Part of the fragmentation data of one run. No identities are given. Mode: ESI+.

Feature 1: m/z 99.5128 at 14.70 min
79.0155;30
88.0049;475
89.0026;59
93.0003;34
96.0084;79
97.0095;999
98.0068;116

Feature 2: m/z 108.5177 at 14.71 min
77.9999;68
82.0111;86
82.9955;111
86.0059;58
87.0044;667
87.0774;68
88.0066;221
88.0234;86
95.0118;141
96.0088;999
97.0101;70
98.0142;528
99.0106;91
100.0144;78
104.0185;68
105.0139;199
106.0172;75

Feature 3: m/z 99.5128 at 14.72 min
74.9385;58
78.9902;104
86.9784;104
87.0013;315
88.0050;699
88.0217;113
89.0018;177
90.8936;113
90.9484;137
96.0093;568
97.0100;999
98.0086;156

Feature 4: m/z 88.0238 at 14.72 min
78.0012;353
86.0073;999

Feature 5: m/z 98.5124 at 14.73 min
77.9989;85
86.9845;74
87.0048;999
88.0047;360
89.0081;46
92.9467;86
94.0652;63
95.9881;64
96.0090;567
97.0114;190

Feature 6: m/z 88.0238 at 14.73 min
74.9371;173
77.9997;203
78.0923;210
86.0066;999

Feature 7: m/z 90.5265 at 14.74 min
77.9985;129
79.0184;59
87.0048;999
87.0935;68
88.0038;72
88.0242;329
89.0014;91

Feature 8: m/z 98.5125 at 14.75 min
77.9994;136
79.0020;134
87.0041;999
87.9997;93
89.0001;62
90.9468;62
95.0114;134
96.0099;967
96.0402;30
97.0106;289

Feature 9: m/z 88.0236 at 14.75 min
77.0140;282
85.9831;487
86.0079;999

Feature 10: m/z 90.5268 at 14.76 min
78.0004;54
79.0174;46
87.0045;999
88.0067;96
88.0235;388

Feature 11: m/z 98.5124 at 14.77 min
77.9988;47
86.0078;39
87.0043;870
90.9478;76
93.0026;39
96.0100;999
96.0498;37
96.0727;55
97.0099;119

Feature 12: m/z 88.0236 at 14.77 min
78.0012;999
82.9959;400

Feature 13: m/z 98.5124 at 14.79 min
77.9970;66
86.0061;135
86.0344;34
87.0047;772
87.0286;43
87.1097;40
88.0052;43
89.0518;57
90.9438;80
96.0096;999
97.0102;113

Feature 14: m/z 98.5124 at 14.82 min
78.0014;70
86.0082;74
87.0045;913
90.9483;118
95.0123;109
96.0097;999
97.0081;72

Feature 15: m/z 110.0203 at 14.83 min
77.9990;56
86.0058;41
87.0045;999
96.0097;718
97.0110;43
98.0143;127
99.0133;241
99.9490;46
105.0150;91
110.0206;69

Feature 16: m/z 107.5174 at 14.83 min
86.0065;999
87.0052;107
89.9469;71
90.9435;68
93.0193;114
95.0130;569
95.9318;43
96.0111;107
98.9539;64

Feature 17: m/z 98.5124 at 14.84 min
77.9985;58
86.0066;55
87.0048;999
90.9478;86
95.0130;49
96.0102;948
97.0091;76

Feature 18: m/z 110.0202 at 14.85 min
77.9989;65
86.0068;44
87.0044;999
95.0121;40
96.0098;695
97.0098;31
98.0144;119
99.0133;203
99.9489;35
105.0140;88
108.0187;30
110.0197;63

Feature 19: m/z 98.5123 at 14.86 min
77.9992;66
86.0079;56
87.0048;988
88.0040;46
90.9484;42
95.0114;56
96.0094;999
97.0058;43

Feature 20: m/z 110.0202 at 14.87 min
77.9991;70
86.0079;69
87.0047;999
96.0096;687
98.0139;91
99.0133;261
99.9483;35
105.0139;84
110.0196;48

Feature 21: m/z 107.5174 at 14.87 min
77.9987;216
86.0068;771
87.0025;524
95.0130;999
96.0101;542
97.9494;148
98.0113;204
99.0051;173

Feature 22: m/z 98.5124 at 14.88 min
77.9992;59
86.0053;32
87.0045;999
90.9473;91
95.0119;36
96.0098;917

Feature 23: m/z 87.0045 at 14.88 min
77.0020;999
87.0048;852

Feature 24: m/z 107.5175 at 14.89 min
86.0063;910
86.1036;237
87.0055;999
87.9676;81
92.9540;133
95.0126;910
95.9541;303
96.0088;637
99.9482;118

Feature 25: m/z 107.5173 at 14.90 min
76.9925;122
77.9992;230
84.0088;104
86.0067;999
87.0039;508
93.0120;148
95.0116;786
97.9531;96
98.0161;265

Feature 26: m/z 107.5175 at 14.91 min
75.0119;87
77.9988;82
86.0066;999
86.8727;97
87.0038;413
88.9524;87
90.9456;42
93.0194;160
95.0116;665
96.0058;168
96.9531;34
97.8721;45
98.0136;271
99.0138;47
104.0156;79
105.0144;71

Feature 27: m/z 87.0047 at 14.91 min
86.0069;999
86.9399;86
87.0049;307

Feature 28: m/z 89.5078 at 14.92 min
78.0009;37
86.0066;52
87.0045;999

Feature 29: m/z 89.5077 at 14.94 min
77.9989;32
86.0075;77
87.0046;999

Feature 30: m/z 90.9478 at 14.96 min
78.1057;263
87.0040;999
88.0229;102
90.9477;150

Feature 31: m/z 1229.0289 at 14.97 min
158.8780;103
220.9295;140
252.8958;108
295.9210;140
311.8499;50
318.7868;90
324.8983;77
499.8705;77
504.9665;54
509.7097;85
535.1460;85
628.9321;166
648.9302;103
740.9447;85
852.9649;117
873.9673;59
964.9770;99
985.0215;59
985.9778;63
1003.0179;112
1021.4688;85
1082.6665;112
1096.9966;248
1098.0283;95
1099.0079;63
1164.7805;63
1224.9556;72
1229.0149;999

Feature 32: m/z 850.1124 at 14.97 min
153.0007;73
183.9510;70
210.9225;65
221.9347;68
229.9214;73
245.9351;115
253.9877;70
265.0015;62
266.9239;62
319.9308;76
339.9350;65
359.9246;76
360.9503;87
391.7373;90
411.9396;68
429.9638;68
431.9489;121
439.9948;87
442.0018;76
451.9595;84
462.0181;79
491.7496;68
502.1328;68
523.9466;68
543.9548;141
563.9700;127
583.9725;262
655.9846;121
675.9715;220
677.0050;79
725.1279;68
746.0788;93
756.7731;76
788.9692;68
808.0014;999
808.9863;118

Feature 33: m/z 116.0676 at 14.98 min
74.9430;38
90.9475;999
91.9483;59
92.0024;48
92.9519;35
93.9550;38
100.9432;288
108.9594;117
113.9634;219

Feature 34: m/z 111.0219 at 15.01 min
77.9991;42
87.0046;999
90.9478;50
96.0099;534
97.0101;50
99.0150;72
99.9489;54
100.9442;45
105.0151;35

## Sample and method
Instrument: maXis
Preparation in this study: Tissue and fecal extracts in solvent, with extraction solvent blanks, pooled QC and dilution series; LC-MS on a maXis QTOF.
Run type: pooled QC
Title: CalTech murine model autism study
